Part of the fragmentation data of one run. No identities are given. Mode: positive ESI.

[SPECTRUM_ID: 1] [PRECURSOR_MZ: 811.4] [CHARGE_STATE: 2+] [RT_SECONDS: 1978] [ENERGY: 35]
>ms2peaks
• [666.2, 18]
• [666.9, 4]
• [680.2, 56]
• [680.9, 14]
• [722.7, 15]
• [723.5, 5]
• [727.7, 4]
• [728.4, 3]
• [736.7, 100]
• [737.4, 32]
• [788.3, 22]
• [789.0, 5]
• [793.2, 6]
• [793.8, 6]
• [995.5, 4]
• [1065.4, 6]
• [1066.5, 8]
• [1164.4, 8]
• [1165.4, 16]
• [1166.5, 7]
• [1221.6, 7]
• [1222.5, 5]

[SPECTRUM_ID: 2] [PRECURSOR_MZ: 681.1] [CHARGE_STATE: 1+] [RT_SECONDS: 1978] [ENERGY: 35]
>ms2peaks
• [230.2, 1]
• [269.1, 2]
• [323.1, 6]
• [344.1, 8]
• [359.2, 100]

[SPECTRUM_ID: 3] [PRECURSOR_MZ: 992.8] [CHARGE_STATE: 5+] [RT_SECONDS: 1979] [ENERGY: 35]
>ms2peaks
• [666.0, 37]
• [700.5, 55]
• [764.3, 52]
• [765.0, 44]
• [769.2, 35]
• [821.0, 90]
• [830.6, 32]
• [849.6, 40]
• [911.8, 41]
• [944.8, 47]
• [949.2, 35]
• [955.8, 42]
• [1048.2, 64]
• [1064.6, 54]
• [1104.9, 100]
• [1107.2, 61]
• [1187.0, 36]
• [1188.6, 36]
• [1207.1, 34]
• [1235.9, 98]
• [1274.1, 88]
• [1376.4, 55]

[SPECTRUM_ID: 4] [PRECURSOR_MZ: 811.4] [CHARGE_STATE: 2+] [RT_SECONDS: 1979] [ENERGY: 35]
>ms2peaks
• [666.2, 16]
• [666.9, 5]
• [680.2, 57]
• [681.1, 15]
• [722.8, 18]
• [723.5, 5]
• [727.6, 3]
• [728.5, 5]
• [736.8, 100]
• [737.5, 33]
• [788.5, 23]
• [789.4, 2]
• [793.6, 10]
• [802.1, 2]
• [995.5, 3]
• [1065.5, 5]
• [1066.6, 7]
• [1164.5, 6]
• [1165.5, 21]
• [1166.6, 4]
• [1221.7, 3]
• [1222.6, 7]

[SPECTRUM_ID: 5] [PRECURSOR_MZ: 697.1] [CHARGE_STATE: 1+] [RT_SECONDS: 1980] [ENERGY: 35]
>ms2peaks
• [260.1, 8]
• [271.2, 1]
• [273.1, 1]
• [299.2, 2]
• [330.2, 16]
• [335.1, 2]
• [345.1, 100]
• [353.1, 8]

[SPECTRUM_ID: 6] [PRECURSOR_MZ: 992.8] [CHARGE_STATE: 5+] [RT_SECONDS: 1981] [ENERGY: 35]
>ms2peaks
• [700.7, 29]
• [756.3, 36]
• [764.3, 51]
• [765.0, 29]
• [830.5, 40]
• [849.6, 35]
• [918.0, 32]
• [934.6, 45]
• [944.6, 71]
• [949.0, 34]
• [1048.2, 98]
• [1048.9, 32]
• [1064.3, 43]
• [1065.3, 31]
• [1104.9, 100]
• [1105.7, 43]
• [1107.0, 58]
• [1144.8, 47]
• [1188.0, 55]
• [1235.9, 39]
• [1273.9, 77]
• [1376.6, 77]

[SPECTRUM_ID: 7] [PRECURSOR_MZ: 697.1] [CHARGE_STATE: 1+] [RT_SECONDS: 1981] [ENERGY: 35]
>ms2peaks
• [260.1, 9]
• [271.1, 2]
• [273.0, 1]
• [299.0, 2]
• [317.1, 1]
• [330.1, 17]
• [335.0, 2]
• [345.0, 100]
• [353.0, 8]

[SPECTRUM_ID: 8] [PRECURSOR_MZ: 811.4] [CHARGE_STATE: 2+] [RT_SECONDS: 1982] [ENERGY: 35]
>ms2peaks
• [657.8, 2]
• [666.1, 11]
• [666.9, 4]
• [671.7, 3]
• [680.2, 45]
• [681.0, 13]
• [722.8, 11]
• [723.5, 4]
• [727.9, 6]
• [736.9, 100]
• [788.5, 20]
• [793.6, 8]
• [802.1, 3]
• [995.4, 3]
• [1065.5, 5]
• [1066.5, 6]
• [1067.6, 2]
• [1164.7, 9]
• [1165.6, 15]
• [1166.6, 5]
• [1221.6, 3]
• [1222.6, 7]

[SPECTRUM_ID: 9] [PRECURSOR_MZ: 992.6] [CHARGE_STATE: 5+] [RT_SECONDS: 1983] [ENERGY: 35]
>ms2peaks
• [699.0, 19]
• [700.6, 42]
• [756.1, 19]
• [764.5, 44]
• [765.1, 17]
• [821.1, 34]
• [912.0, 23]
• [918.1, 19]
• [944.6, 15]
• [949.8, 30]
• [1048.3, 46]
• [1064.9, 26]
• [1104.8, 100]
• [1105.7, 29]
• [1107.4, 61]
• [1145.2, 32]
• [1189.4, 18]
• [1207.7, 25]
• [1235.9, 29]
• [1274.0, 29]
• [1376.6, 22]
• [1377.3, 24]

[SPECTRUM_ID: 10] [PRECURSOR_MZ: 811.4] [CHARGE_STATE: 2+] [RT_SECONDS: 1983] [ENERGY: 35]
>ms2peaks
• [308.2, 3]
• [666.2, 12]
• [667.0, 3]
• [680.1, 42]
• [680.9, 13]
• [722.8, 14]
• [723.4, 5]
• [728.0, 5]
• [736.4, 15]
• [737.0, 100]
• [788.3, 10]
• [788.9, 6]
• [793.6, 9]
• [802.1, 2]
• [995.4, 3]
• [1065.5, 3]
• [1066.5, 8]
• [1164.5, 10]
• [1165.5, 16]
• [1166.7, 7]
• [1221.5, 4]
• [1222.5, 6]

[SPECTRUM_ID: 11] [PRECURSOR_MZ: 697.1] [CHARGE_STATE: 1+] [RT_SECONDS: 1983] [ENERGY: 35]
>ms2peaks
• [260.2, 8]
• [271.1, 2]
• [299.2, 3]
• [329.2, 1]
• [330.1, 15]
• [335.1, 2]
• [345.2, 100]
• [353.1, 9]

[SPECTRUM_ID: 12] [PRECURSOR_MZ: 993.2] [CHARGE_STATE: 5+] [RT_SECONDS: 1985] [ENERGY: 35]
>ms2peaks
• [700.6, 71]
• [764.6, 51]
• [821.2, 43]
• [892.8, 29]
• [911.8, 24]
• [918.2, 24]
• [934.8, 46]
• [944.5, 38]
• [945.2, 26]
• [949.3, 57]
• [1048.3, 86]
• [1064.8, 51]
• [1104.6, 83]
• [1105.4, 100]
• [1107.4, 81]
• [1187.9, 28]
• [1189.8, 24]
• [1207.4, 25]
• [1235.9, 62]
• [1236.7, 30]
• [1274.0, 76]
• [1376.8, 59]

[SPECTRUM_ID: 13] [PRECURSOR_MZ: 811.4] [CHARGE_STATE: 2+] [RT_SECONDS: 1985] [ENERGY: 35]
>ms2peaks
• [666.1, 17]
• [666.9, 4]
• [680.2, 59]
• [680.9, 19]
• [722.7, 13]
• [723.3, 6]
• [727.8, 8]
• [736.4, 39]
• [737.1, 100]
• [788.3, 25]
• [789.2, 4]
• [793.6, 14]
• [794.7, 3]
• [802.0, 4]
• [994.5, 4]
• [1065.4, 6]
• [1066.5, 9]
• [1164.6, 14]
• [1165.5, 19]
• [1166.5, 5]
• [1221.5, 5]
• [1222.5, 11]

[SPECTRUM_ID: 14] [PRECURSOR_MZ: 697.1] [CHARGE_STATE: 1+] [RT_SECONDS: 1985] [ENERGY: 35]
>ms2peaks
• [243.2, 1]
• [260.2, 8]
• [271.2, 1]
• [299.1, 2]
• [329.2, 2]
• [330.1, 17]
• [334.9, 2]
• [345.1, 100]
• [353.1, 7]
• [457.2, 2]

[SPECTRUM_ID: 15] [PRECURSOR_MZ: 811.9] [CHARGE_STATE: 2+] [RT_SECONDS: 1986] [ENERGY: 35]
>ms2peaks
• [666.2, 11]
• [666.9, 9]
• [680.2, 21]
• [680.9, 41]
• [722.8, 5]
• [723.5, 10]
• [728.2, 4]
• [728.9, 3]
• [737.1, 100]
• [738.0, 21]
• [788.9, 16]
• [794.1, 10]
• [802.5, 3]
• [995.4, 3]
• [1065.4, 3]
• [1066.5, 3]
• [1067.4, 5]
• [1164.5, 5]
• [1165.5, 11]
• [1166.5, 13]
• [1222.5, 4]
• [1223.5, 6]

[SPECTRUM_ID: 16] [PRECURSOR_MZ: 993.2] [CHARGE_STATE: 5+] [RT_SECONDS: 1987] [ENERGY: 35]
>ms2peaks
• [755.9, 25]
• [764.6, 57]
• [821.2, 55]
• [892.8, 33]
• [911.8, 38]
• [918.3, 36]
• [934.7, 35]
• [949.3, 59]
• [1048.3, 79]
• [1049.1, 32]
• [1064.8, 48]
• [1104.7, 84]
• [1105.5, 40]
• [1107.3, 86]
• [1145.0, 33]
• [1188.0, 30]
• [1189.3, 24]
• [1207.4, 26]
• [1235.8, 41]
• [1236.6, 27]
• [1274.0, 43]
• [1376.8, 100]

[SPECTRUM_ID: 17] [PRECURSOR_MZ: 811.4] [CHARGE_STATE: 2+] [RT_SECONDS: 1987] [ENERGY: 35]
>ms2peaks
• [666.1, 13]
• [666.9, 6]
• [680.2, 47]
• [681.0, 20]
• [723.0, 17]
• [727.7, 6]
• [728.6, 4]
• [736.7, 100]
• [737.5, 33]
• [788.5, 28]
• [789.3, 3]
• [793.3, 6]
• [793.9, 8]
• [994.5, 3]
• [995.6, 3]
• [1065.4, 5]
• [1066.4, 8]
• [1164.8, 12]
• [1165.6, 19]
• [1166.5, 8]
• [1222.5, 9]
• [1223.6, 3]

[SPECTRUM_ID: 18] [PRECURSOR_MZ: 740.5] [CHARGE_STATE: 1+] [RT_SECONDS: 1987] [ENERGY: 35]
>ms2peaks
• [599.4, 100]

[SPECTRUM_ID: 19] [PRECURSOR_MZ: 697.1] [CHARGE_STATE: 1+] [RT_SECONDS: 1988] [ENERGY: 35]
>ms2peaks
• [260.1, 6]
• [271.1, 1]
• [273.2, 2]
• [299.1, 2]
• [329.3, 1]
• [330.2, 16]
• [334.8, 1]
• [345.1, 100]
• [353.1, 10]
• [457.1, 3]
• [516.4, 1]

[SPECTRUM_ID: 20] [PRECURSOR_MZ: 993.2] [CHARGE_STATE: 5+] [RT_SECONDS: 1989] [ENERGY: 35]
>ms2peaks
• [700.9, 20]
• [736.9, 26]
• [764.6, 26]
• [821.2, 31]
• [911.9, 17]
• [918.3, 18]
• [934.6, 29]
• [935.5, 16]
• [944.8, 29]
• [949.3, 28]
• [1048.4, 71]
• [1049.1, 20]
• [1104.9, 100]
• [1105.9, 20]
• [1107.5, 56]
• [1145.0, 31]
• [1187.8, 26]
• [1189.0, 20]
• [1236.4, 21]
• [1274.0, 30]
• [1376.2, 19]
• [1376.9, 23]

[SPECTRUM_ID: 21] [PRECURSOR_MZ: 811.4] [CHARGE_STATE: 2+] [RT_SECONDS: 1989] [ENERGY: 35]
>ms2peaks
• [308.2, 2]
• [456.2, 3]
• [666.3, 17]
• [680.2, 48]
• [680.9, 14]
• [722.8, 12]
• [727.7, 4]
• [728.5, 5]
• [736.8, 100]
• [737.4, 27]
• [788.3, 21]
• [788.9, 5]
• [793.7, 7]
• [794.4, 3]
• [995.4, 3]
• [1065.5, 4]
• [1066.5, 6]
• [1164.4, 7]
• [1165.5, 18]
• [1166.5, 8]
• [1222.5, 9]
• [1223.5, 3]

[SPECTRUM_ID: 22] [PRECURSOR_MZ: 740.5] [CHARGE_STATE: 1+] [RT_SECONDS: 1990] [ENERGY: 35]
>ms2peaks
• [319.3, 1]
• [599.4, 100]

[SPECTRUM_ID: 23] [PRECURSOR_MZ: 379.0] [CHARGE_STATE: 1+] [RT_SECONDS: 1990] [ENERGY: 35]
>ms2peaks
• [310.0, 31]
• [310.9, 100]

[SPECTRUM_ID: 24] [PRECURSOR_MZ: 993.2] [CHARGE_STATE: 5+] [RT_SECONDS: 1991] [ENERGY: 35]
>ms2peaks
• [700.5, 39]
• [755.6, 26]
• [764.2, 25]
• [765.0, 21]
• [821.0, 51]
• [911.9, 26]
• [934.7, 20]
• [944.8, 35]
• [949.4, 23]
• [1048.1, 34]
• [1048.8, 44]
• [1064.9, 34]
• [1104.9, 100]
• [1105.8, 37]
• [1107.5, 52]
• [1114.8, 28]
• [1145.0, 53]
• [1235.8, 29]
• [1245.7, 19]
• [1274.1, 44]
• [1376.5, 31]
• [1377.4, 19]

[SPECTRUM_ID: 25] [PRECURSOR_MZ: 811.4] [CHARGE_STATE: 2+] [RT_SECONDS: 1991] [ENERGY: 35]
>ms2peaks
• [308.2, 3]
• [666.3, 16]
• [671.5, 3]
• [680.2, 51]
• [681.0, 18]
• [722.7, 18]
• [723.4, 5]
• [728.0, 7]
• [736.8, 100]
• [737.5, 31]
• [788.3, 21]
• [789.1, 9]
• [793.6, 8]
• [994.3, 3]
• [995.3, 4]
• [1065.3, 4]
• [1066.5, 7]
• [1164.5, 9]
• [1165.6, 19]
• [1166.6, 7]
• [1221.7, 3]
• [1222.5, 9]

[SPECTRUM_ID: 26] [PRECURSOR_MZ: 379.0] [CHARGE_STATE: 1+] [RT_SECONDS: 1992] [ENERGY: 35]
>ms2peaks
• [309.9, 33]
• [310.9, 100]

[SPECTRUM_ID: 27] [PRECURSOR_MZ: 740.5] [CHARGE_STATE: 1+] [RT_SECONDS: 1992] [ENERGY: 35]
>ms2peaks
• [599.5, 100]

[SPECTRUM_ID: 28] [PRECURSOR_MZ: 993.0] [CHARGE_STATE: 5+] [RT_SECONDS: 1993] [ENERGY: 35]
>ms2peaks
• [700.5, 31]
• [764.7, 41]
• [821.0, 63]
• [830.8, 21]
• [849.6, 21]
• [934.6, 91]
• [944.6, 30]
• [1048.0, 50]
• [1048.6, 38]
• [1064.6, 38]
• [1104.9, 100]
• [1107.0, 42]
• [1107.7, 50]
• [1114.4, 23]
• [1189.4, 26]
• [1227.7, 30]
• [1235.9, 34]
• [1273.7, 40]
• [1274.4, 36]
• [1281.5, 24]
• [1292.4, 23]
• [1376.4, 38]

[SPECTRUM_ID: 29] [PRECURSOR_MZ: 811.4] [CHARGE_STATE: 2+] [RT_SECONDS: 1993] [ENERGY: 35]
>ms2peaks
• [666.2, 11]
• [667.1, 5]
• [680.2, 48]
• [680.9, 15]
• [722.8, 13]
• [723.4, 4]
• [728.1, 7]
• [736.3, 14]
• [737.0, 100]
• [737.9, 3]
• [788.3, 18]
• [788.9, 7]
• [793.2, 5]
• [793.8, 6]
• [995.4, 3]
• [1065.5, 5]
• [1066.5, 5]
• [1164.5, 8]
• [1165.5, 18]
• [1166.6, 5]
• [1221.7, 4]
• [1222.5, 6]

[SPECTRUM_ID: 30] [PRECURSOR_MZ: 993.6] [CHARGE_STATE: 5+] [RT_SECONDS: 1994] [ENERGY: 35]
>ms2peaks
• [700.2, 28]
• [701.2, 29]
• [764.5, 49]
• [765.6, 25]
• [821.2, 43]
• [918.5, 25]
• [935.3, 28]
• [945.4, 52]
• [949.8, 45]
• [1048.2, 27]
• [1048.9, 62]
• [1064.8, 25]
• [1105.3, 100]
• [1106.2, 39]
• [1107.5, 35]
• [1108.2, 44]
• [1207.9, 25]
• [1236.8, 32]
• [1274.3, 66]
• [1376.6, 29]
• [1377.3, 35]
• [1377.9, 24]

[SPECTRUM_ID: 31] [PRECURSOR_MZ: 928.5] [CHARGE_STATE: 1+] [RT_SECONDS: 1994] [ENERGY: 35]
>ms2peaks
• [407.5, 100]
• [453.5, 83]
• [590.3, 60]
• [667.9, 79]
• [677.3, 49]
• [766.1, 30]
• [799.2, 74]
• [885.3, 82]
• [892.4, 70]
• [926.6, 91]

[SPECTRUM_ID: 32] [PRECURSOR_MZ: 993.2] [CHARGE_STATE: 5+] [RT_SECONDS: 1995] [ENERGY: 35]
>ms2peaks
• [700.6, 57]
• [764.5, 51]
• [821.2, 43]
• [892.8, 28]
• [911.8, 27]
• [918.2, 25]
• [934.8, 35]
• [944.8, 89]
• [948.9, 27]
• [949.8, 33]
• [1048.3, 82]
• [1064.9, 40]
• [1104.6, 69]
• [1105.4, 100]
• [1107.3, 75]
• [1144.9, 42]
• [1207.4, 32]
• [1235.9, 74]
• [1273.6, 29]
• [1274.4, 52]
• [1376.6, 60]
• [1377.4, 37]

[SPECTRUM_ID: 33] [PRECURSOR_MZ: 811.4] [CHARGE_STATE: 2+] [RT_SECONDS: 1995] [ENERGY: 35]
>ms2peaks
• [439.2, 2]
• [456.3, 3]
• [666.1, 14]
• [666.9, 3]
• [679.7, 3]
• [680.4, 73]
• [681.6, 3]
• [722.7, 16]
• [723.5, 5]
• [728.2, 7]
• [736.8, 100]
• [737.5, 33]
• [788.5, 26]
• [793.6, 13]
• [802.0, 2]
• [995.5, 3]
• [1065.5, 6]
• [1066.5, 9]
• [1164.5, 10]
• [1165.5, 20]
• [1166.6, 6]
• [1222.5, 8]

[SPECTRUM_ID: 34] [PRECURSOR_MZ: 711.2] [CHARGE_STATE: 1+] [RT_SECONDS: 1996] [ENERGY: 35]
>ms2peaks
• [260.1, 4]
• [335.1, 1]
• [343.2, 2]
• [344.1, 12]
• [353.1, 8]
• [359.1, 100]

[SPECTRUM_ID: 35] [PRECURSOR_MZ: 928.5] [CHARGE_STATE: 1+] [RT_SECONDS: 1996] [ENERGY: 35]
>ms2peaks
• [453.0, 79]
• [508.6, 22]
• [729.9, 41]
• [748.2, 100]
• [765.3, 27]
• [766.6, 22]
• [771.8, 69]
• [788.7, 14]
• [841.3, 56]
• [870.6, 11]
• [878.0, 36]
• [892.2, 31]
• [910.5, 15]

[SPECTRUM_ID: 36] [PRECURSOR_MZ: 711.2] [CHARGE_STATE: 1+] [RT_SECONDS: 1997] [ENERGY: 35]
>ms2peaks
• [260.2, 4]
• [335.0, 1]
• [343.4, 2]
• [344.1, 11]
• [353.1, 8]
• [359.1, 100]

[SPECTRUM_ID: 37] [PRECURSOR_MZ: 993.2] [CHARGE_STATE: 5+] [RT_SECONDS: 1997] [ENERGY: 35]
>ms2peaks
• [700.5, 59]
• [764.4, 60]
• [821.0, 38]
• [892.8, 27]
• [911.8, 27]
• [934.7, 39]
• [944.9, 45]
• [949.5, 52]
• [1048.2, 79]
• [1049.0, 29]
• [1064.8, 59]
• [1104.9, 100]
• [1105.7, 39]
• [1107.4, 92]
• [1144.9, 36]
• [1187.7, 28]
• [1189.0, 36]
• [1207.5, 28]
• [1236.4, 49]
• [1274.2, 45]
• [1376.4, 51]
• [1377.2, 38]

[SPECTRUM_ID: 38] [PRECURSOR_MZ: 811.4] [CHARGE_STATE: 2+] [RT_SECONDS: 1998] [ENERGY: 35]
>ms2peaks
• [308.3, 3]
• [666.5, 13]
• [680.2, 48]
• [681.0, 15]
• [722.9, 17]
• [727.8, 3]
• [728.5, 3]
• [736.8, 100]
• [737.5, 29]
• [788.5, 24]
• [793.2, 4]
• [793.9, 8]
• [802.0, 3]
• [995.4, 3]
• [1065.8, 5]
• [1066.5, 5]
• [1067.5, 3]
• [1164.6, 7]
• [1165.5, 17]
• [1166.6, 8]
• [1222.5, 7]
• [1223.6, 4]

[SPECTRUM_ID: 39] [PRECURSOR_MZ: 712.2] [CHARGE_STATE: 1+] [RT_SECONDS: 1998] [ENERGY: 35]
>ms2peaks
• [260.1, 4]
• [261.2, 3]
• [271.1, 1]
• [299.1, 1]
• [300.2, 1]
• [329.0, 1]
• [335.0, 1]
• [336.1, 1]
• [344.0, 12]
• [345.0, 12]
• [353.0, 9]
• [354.0, 8]
• [359.1, 100]
• [360.1, 91]

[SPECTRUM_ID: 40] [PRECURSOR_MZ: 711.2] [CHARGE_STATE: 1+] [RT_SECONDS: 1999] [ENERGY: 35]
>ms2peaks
• [260.1, 4]
• [299.2, 1]
• [335.0, 1]
• [343.2, 2]
• [344.1, 14]
• [353.1, 9]
• [359.1, 100]

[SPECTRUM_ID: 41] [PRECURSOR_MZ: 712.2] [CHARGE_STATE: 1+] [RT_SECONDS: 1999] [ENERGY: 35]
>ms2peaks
• [260.1, 4]
• [261.1, 3]
• [299.1, 1]
• [330.1, 1]
• [335.1, 1]
• [343.0, 1]
• [344.1, 13]
• [345.1, 10]
• [353.0, 8]
• [354.0, 7]
• [359.2, 100]
• [360.1, 89]

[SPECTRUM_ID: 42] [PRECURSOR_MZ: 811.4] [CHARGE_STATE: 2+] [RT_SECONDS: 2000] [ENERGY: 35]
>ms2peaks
• [666.1, 17]
• [667.0, 5]
• [679.8, 13]
• [680.4, 60]
• [722.8, 12]
• [723.5, 6]
• [728.0, 6]
• [736.8, 100]
• [737.5, 37]
• [788.5, 21]
• [793.8, 10]
• [802.0, 5]
• [994.3, 3]
• [995.5, 5]
• [1065.4, 4]
• [1066.4, 8]
• [1164.5, 8]
• [1165.5, 18]
• [1166.5, 7]
• [1221.6, 4]
• [1222.5, 8]
• [1223.5, 4]

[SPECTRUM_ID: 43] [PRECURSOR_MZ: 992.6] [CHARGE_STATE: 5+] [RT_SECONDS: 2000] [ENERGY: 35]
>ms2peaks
• [700.5, 42]
• [764.7, 54]
• [821.0, 46]
• [892.7, 21]
• [918.3, 29]
• [935.0, 29]
• [944.4, 23]
• [949.2, 57]
• [1048.3, 66]
• [1049.1, 30]
• [1065.6, 21]
• [1104.9, 100]
• [1105.6, 42]
• [1107.3, 63]
• [1107.9, 22]
• [1114.6, 23]
• [1145.3, 21]
• [1187.9, 24]
• [1236.4, 51]
• [1273.9, 51]
• [1274.7, 26]
• [1376.8, 38]

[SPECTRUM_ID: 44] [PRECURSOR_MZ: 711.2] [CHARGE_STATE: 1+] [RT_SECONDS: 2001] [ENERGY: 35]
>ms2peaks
• [260.2, 4]
• [271.1, 1]
• [335.0, 1]
• [344.1, 14]
• [353.1, 9]
• [359.1, 100]

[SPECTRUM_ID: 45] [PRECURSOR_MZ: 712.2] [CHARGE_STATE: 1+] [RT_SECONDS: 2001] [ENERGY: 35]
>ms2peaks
• [260.1, 5]
• [261.2, 3]
• [299.1, 1]
• [335.1, 1]
• [343.4, 2]
• [344.1, 12]
• [345.1, 9]
• [353.0, 9]
• [354.1, 7]
• [359.1, 100]
• [360.1, 90]

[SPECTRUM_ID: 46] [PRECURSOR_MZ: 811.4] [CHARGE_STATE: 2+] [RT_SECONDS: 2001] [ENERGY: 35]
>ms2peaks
• [666.3, 16]
• [680.2, 58]
• [681.0, 17]
• [722.8, 17]
• [723.5, 4]
• [728.1, 9]
• [736.7, 100]
• [737.5, 37]
• [788.3, 21]
• [789.0, 7]
• [793.2, 5]
• [794.1, 9]
• [801.9, 4]
• [995.6, 5]
• [1065.4, 4]
• [1066.4, 10]
• [1164.5, 10]
• [1165.5, 22]
• [1166.6, 7]
• [1221.6, 5]
• [1222.5, 9]
• [1223.5, 3]

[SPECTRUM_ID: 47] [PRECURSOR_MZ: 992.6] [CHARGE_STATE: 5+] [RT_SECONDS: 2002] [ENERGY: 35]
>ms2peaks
• [764.4, 67]
• [765.0, 36]
• [821.3, 47]
• [831.1, 19]
• [849.5, 24]
• [892.9, 24]
• [911.5, 20]
• [934.6, 54]
• [944.6, 37]
• [949.3, 61]
• [1031.1, 18]
• [1036.2, 31]
• [1048.3, 100]
• [1064.8, 24]
• [1104.6, 97]
• [1107.1, 56]
• [1135.3, 20]
• [1144.8, 58]
• [1182.7, 20]
• [1207.8, 22]
• [1236.1, 39]
• [1376.3, 26]

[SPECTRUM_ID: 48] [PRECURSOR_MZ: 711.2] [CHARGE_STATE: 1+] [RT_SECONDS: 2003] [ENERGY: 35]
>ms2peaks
• [260.0, 4]
• [299.0, 1]
• [329.2, 1]
• [335.1, 2]
• [344.0, 14]
• [353.0, 8]
• [359.0, 100]

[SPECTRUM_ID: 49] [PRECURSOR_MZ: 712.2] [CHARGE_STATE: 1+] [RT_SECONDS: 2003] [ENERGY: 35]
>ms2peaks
• [260.1, 6]
• [261.1, 4]
• [329.2, 2]
• [330.0, 2]
• [335.0, 2]
• [336.0, 2]
• [344.0, 16]
• [345.1, 13]
• [353.1, 9]
• [354.1, 9]
• [359.1, 100]
• [360.2, 100]

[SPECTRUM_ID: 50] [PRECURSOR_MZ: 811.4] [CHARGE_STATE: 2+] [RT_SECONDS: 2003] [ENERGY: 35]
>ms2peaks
• [308.2, 3]
• [665.8, 4]
• [666.5, 13]
• [680.2, 55]
• [680.8, 15]
• [722.7, 12]
• [723.4, 5]
• [728.3, 6]
• [736.7, 100]
• [737.4, 28]
• [788.2, 18]
• [788.9, 10]
• [793.5, 11]
• [802.1, 3]
• [995.5, 4]
• [1065.6, 6]
• [1066.5, 8]
• [1164.4, 9]
• [1165.5, 19]
• [1166.5, 5]
• [1221.6, 4]
• [1222.5, 10]

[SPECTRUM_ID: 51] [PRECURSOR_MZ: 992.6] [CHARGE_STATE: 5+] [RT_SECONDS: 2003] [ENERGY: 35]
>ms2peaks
• [700.4, 46]
• [764.5, 48]
• [892.6, 30]
• [911.9, 26]
• [918.2, 27]
• [934.9, 26]
• [944.6, 44]
• [949.6, 27]
• [1048.3, 66]
• [1065.0, 36]
• [1104.8, 100]
• [1105.8, 38]
• [1107.4, 83]
• [1187.8, 32]
• [1189.0, 27]
• [1207.5, 46]
• [1235.8, 34]
• [1236.6, 27]
• [1274.0, 39]
• [1274.7, 27]
• [1376.5, 43]
• [1377.4, 43]

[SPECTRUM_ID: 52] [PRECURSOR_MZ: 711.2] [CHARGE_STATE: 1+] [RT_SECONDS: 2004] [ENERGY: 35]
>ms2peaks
• [260.0, 4]
• [329.1, 1]
• [335.1, 1]
• [343.5, 3]
• [344.2, 10]
• [353.1, 8]
• [359.1, 100]

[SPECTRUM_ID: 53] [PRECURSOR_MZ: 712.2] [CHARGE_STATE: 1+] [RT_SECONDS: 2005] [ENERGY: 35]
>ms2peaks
• [260.1, 4]
• [261.1, 3]
• [299.2, 2]
• [317.2, 1]
• [329.1, 2]
• [330.2, 1]
• [335.0, 2]
• [343.2, 1]
• [344.1, 13]
• [345.1, 10]
• [353.1, 9]
• [354.1, 9]
• [359.1, 96]
• [360.1, 100]

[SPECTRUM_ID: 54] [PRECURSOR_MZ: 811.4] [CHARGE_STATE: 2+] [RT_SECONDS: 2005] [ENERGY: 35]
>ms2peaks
• [308.3, 5]
• [666.4, 19]
• [672.0, 3]
• [680.4, 83]
• [722.9, 18]
• [728.1, 8]
• [736.7, 100]
• [737.4, 29]
• [788.5, 21]
• [793.5, 14]
• [794.6, 4]
• [802.3, 5]
• [994.4, 3]
• [995.4, 4]
• [1065.4, 4]
• [1066.4, 11]
• [1067.4, 4]
• [1164.5, 10]
• [1165.5, 22]
• [1166.6, 7]
• [1221.6, 5]
• [1222.6, 10]

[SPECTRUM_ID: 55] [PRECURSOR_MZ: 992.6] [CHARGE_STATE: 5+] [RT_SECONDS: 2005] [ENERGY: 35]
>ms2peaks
• [700.4, 14]
• [701.1, 16]
• [756.5, 16]
• [764.6, 30]
• [821.2, 37]
• [918.2, 20]
• [944.8, 43]
• [949.3, 44]
• [1048.3, 68]
• [1064.9, 26]
• [1104.9, 100]
• [1107.3, 44]
• [1144.8, 20]
• [1188.0, 25]
• [1189.3, 26]
• [1235.8, 28]
• [1236.6, 21]
• [1245.6, 15]
• [1274.0, 30]
• [1274.7, 15]
• [1376.5, 19]
• [1377.3, 38]

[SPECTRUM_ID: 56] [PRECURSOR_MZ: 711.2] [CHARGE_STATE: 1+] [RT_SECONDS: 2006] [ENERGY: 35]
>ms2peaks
• [260.1, 4]
• [271.0, 1]
• [329.1, 2]
• [344.0, 12]
• [353.2, 7]
• [359.1, 100]

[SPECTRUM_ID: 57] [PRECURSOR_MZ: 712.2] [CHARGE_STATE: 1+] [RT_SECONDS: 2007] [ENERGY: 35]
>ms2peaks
• [260.1, 7]
• [261.1, 4]
• [299.1, 1]
• [329.1, 2]
• [330.2, 1]
• [334.9, 1]
• [336.0, 1]
• [344.0, 15]
• [345.1, 12]
• [353.0, 11]
• [354.1, 6]
• [359.1, 100]
• [360.1, 100]
• [599.5, 2]

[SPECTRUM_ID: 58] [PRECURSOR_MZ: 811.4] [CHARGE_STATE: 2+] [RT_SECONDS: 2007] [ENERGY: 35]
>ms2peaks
• [308.2, 2]
• [666.2, 14]
• [666.9, 6]
• [680.4, 54]
• [681.4, 3]
• [682.2, 2]
• [722.9, 17]
• [728.1, 7]
• [736.4, 18]
• [737.1, 100]
• [788.5, 19]
• [793.5, 8]
• [994.5, 3]
• [995.4, 3]
• [1065.6, 4]
• [1066.5, 7]
• [1164.7, 10]
• [1165.5, 16]
• [1166.5, 4]
• [1221.5, 3]
• [1222.5, 5]
• [1223.8, 2]

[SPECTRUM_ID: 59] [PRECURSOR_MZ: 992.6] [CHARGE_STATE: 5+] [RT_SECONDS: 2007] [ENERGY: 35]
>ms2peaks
• [700.5, 40]
• [765.1, 69]
• [821.4, 38]
• [892.3, 43]
• [911.5, 30]
• [949.0, 37]
• [955.9, 22]
• [1041.2, 22]
• [1048.0, 70]
• [1064.8, 43]
• [1069.7, 25]
• [1104.7, 84]
• [1105.5, 26]
• [1107.2, 100]
• [1144.8, 28]
• [1189.3, 27]
• [1236.3, 27]
• [1245.4, 28]
• [1273.6, 53]
• [1274.3, 26]
• [1367.3, 21]
• [1376.7, 43]

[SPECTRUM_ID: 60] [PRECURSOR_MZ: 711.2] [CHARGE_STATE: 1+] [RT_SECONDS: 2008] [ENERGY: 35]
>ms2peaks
• [260.1, 5]
• [329.1, 2]
• [335.0, 1]
• [344.1, 12]
• [353.1, 8]
• [359.1, 100]

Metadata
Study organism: Spinacia oleracea
MS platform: LTQ-FT (Thermo Fisher Scientific)
This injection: cultivar: Kurohaminstarland; tissue: leaf; organism: Spinacia oleracea
Study: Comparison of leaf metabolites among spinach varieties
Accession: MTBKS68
